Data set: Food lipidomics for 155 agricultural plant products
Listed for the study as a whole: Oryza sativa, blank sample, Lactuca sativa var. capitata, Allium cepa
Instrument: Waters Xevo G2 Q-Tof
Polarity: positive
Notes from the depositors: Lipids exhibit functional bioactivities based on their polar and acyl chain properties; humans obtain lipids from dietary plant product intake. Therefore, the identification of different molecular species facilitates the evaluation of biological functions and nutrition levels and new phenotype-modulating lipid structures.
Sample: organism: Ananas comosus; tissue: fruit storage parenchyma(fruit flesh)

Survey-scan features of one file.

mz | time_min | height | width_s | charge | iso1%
365.105 | 0.24 | 6.8e4 | 5 | 1 | 15
259.083 | 0.24 | 1.5e3 | 6 | - | -
203.052 | 0.26 | 5.3e4 | 5 | 1 | 10
313.089 | 0.26 | 4.5e4 | 5 | 1 | 12
885.242 | 0.26 | 1.1e4 | 5 | 1 | 43
127.038 | 0.26 | 1.1e4 | 5 | - | -
145.049 | 0.26 | 8.1e3 | 5 | 1 | 7
409.111 | 0.26 | 7.2e3 | 5 | - | -
381.081 | 0.26 | 5.8e3 | 4 | - | -
498.261 | 0.26 | 5.7e3 | 5 | - | -
325.113 | 0.26 | 5.5e3 | 5 | - | -
180.086 | 0.26 | 4.6e3 | 5 | 1 | 8
163.060 | 0.26 | 4.1e3 | 5 | 1 | 9
289.093 | 0.26 | 3.6e3 | 4 | - | -
198.098 | 0.26 | 2.5e3 | 5 | 1 | 12
118.086 | 0.26 | 2.0e3 | 5 | - | -
901.221 | 0.26 | 1.6e3 | 4 | - | -
144.080 | 0.26 | 1.2e3 | 6 | - | -
160.076 | 0.29 | 6.2e3 | 6 | 1 | 9
129.055 | 0.29 | 4.6e3 | 7 | - | -
225.077 | 0.29 | 2.0e3 | 6 | - | -
497.201 | 0.29 | 1.1e3 | 5 | - | -
193.085 | 0.31 | 2.0e3 | 7 | 1 | 18
291.106 | 0.31 | 1.7e3 | 6 | - | -
177.102 | 0.31 | 1.5e3 | 6 | - | -
251.164 | 0.33 | 1.1e3 | 3 | - | -
253.179 | 0.34 | 1.2e3 | 5 | - | -
880.290 | 0.34 | 7.1e3 | 9 | 1 | 52
557.167 | 0.34 | 1.4e3 | 7 | 1 | 29
174.149 | 0.35 | 2.0e3 | 5 | 1 | 16
217.159 | 0.35 | 1.2e3 | 3 | - | -
133.065 | 0.35 | 1.4e3 | 11 | - | -
235.170 | 0.37 | 1.6e3 | 3 | - | -
226.180 | 0.37 | 1.6e3 | 6 | - | -
215.129 | 0.40 | 1.1e3 | 4 | - | -
228.193 | 0.47 | 1.1e3 | 2 | - | -
228.196 | 0.53 | 1.2e3 | 2 | 1 | 19
268.192 | 0.61 | 1.2e3 | 8 | - | -
269.201 | 0.61 | 3.6e3 | 6 | - | -
249.203 | 0.62 | 1.1e3 | 1 | 1 | 16
274.274 | 0.66 | 5.9e3 | 10 | 1 | 20
230.249 | 0.70 | 1.5e3 | 7 | - | -
267.185 | 0.79 | 5.9e3 | 6 | - | -
268.192 | 0.81 | 2.6e3 | 6 | - | -
171.149 | 0.84 | 1.1e3 | 8 | - | -
223.063 | 1.00 | 1.3e3 | 3 | - | -
452.323 | 1.00 | 1.2e3 | 2 | - | -
221.118 | 1.01 | 1.3e3 | 8 | - | -
147.932 | 1.08 | 1.2e3 | 10 | - | -
279.159 | 1.26 | 2.4e3 | 5 | 1 | 17
205.086 | 1.28 | 1.4e3 | 5 | - | -
149.024 | 1.29 | 6.0e3 | 6 | - | -
318.300 | 1.51 | 5.2e4 | 6 | 1 | 23
188.953 | 1.59 | 1.1e3 | 2 | - | -
297.083 | 1.59 | 1.9e3 | 4 | 1 | 25
149.933 | 1.67 | 1.3e3 | 17 | - | -
303.304 | 1.70 | 1.6e3 | 2 | - | -
302.306 | 1.71 | 6.9e3 | 4 | - | -
326.376 | 1.72 | 1.3e3 | 1 | - | -
171.148 | 1.74 | 1.5e3 | 2 | - | -
326.379 | 1.75 | 2.3e3 | 5 | 1 | 24
332.316 | 1.77 | 1.6e3 | 5 | - | -
487.298 | 1.80 | 6.8e3 | 3 | 1 | 27
504.324 | 1.80 | 1.3e4 | 3 | 1 | 25
532.354 | 1.80 | 1.2e3 | 2 | - | -
518.339 | 1.81 | 2.2e3 | 3 | 1 | 36
546.364 | 1.82 | 1.4e3 | 3 | - | -
147.933 | 1.93 | 1.3e3 | 36 | - | -
522.355 | 1.93 | 1.6e3 | 3 | - | -
346.337 | 2.01 | 2.2e3 | 2 | - | -
346.332 | 2.02 | 3.2e3 | 3 | 1 | 23
522.364 | 2.03 | 1.1e3 | 3 | 1 | 28
190.959 | 2.03 | 1.1e3 | 3 | - | -
149.932 | 2.04 | 1.3e3 | 24 | - | -
522.355 | 2.04 | 1.2e3 | 5 | - | -
336.325 | 2.07 | 2.4e3 | 6 | - | -
190.955 | 2.08 | 1.1e3 | 3 | - | -
463.131 | 2.10 | 1.6e3 | 4 | - | -
297.084 | 2.10 | 1.2e3 | 4 | - | -
371.102 | 2.10 | 1.2e3 | 3 | 1 | 41
352.320 | 2.16 | 2.5e3 | 3 | 1 | 21
566.381 | 2.18 | 2.1e5 | 5 | 1 | 32
315.253 | 2.29 | 3.3e4 | 3 | 1 | 15
256.264 | 2.37 | 4.0e3 | 3 | 1 | 26
580.400 | 2.37 | 1.0e3 | 4 | - | -
188.959 | 2.39 | 1.1e3 | 8 | - | -
170.128 | 2.41 | 1.2e3 | 5 | - | -
371.104 | 2.43 | 2.1e3 | 3 | - | -
303.268 | 2.43 | 1.6e3 | 2 | 1 | 19
188.957 | 2.50 | 1.2e3 | 2 | - | -
282.281 | 2.51 | 2.2e3 | 3 | 1 | 23
371.102 | 2.57 | 4.7e3 | 3 | - | -
372.103 | 2.58 | 1.7e3 | 3 | - | -
554.178 | 2.58 | 1.1e3 | 3 | - | -
282.222 | 2.66 | 2.4e3 | 2 | - | -
228.196 | 2.71 | 5.9e3 | 3 | - | -
228.197 | 2.71 | 5.9e3 | 3 | - | -
193.159 | 2.71 | 1.5e3 | 3 | - | -
190.956 | 2.75 | 1.2e3 | 4 | - | -
328.322 | 2.75 | 1.1e3 | 5 | - | -
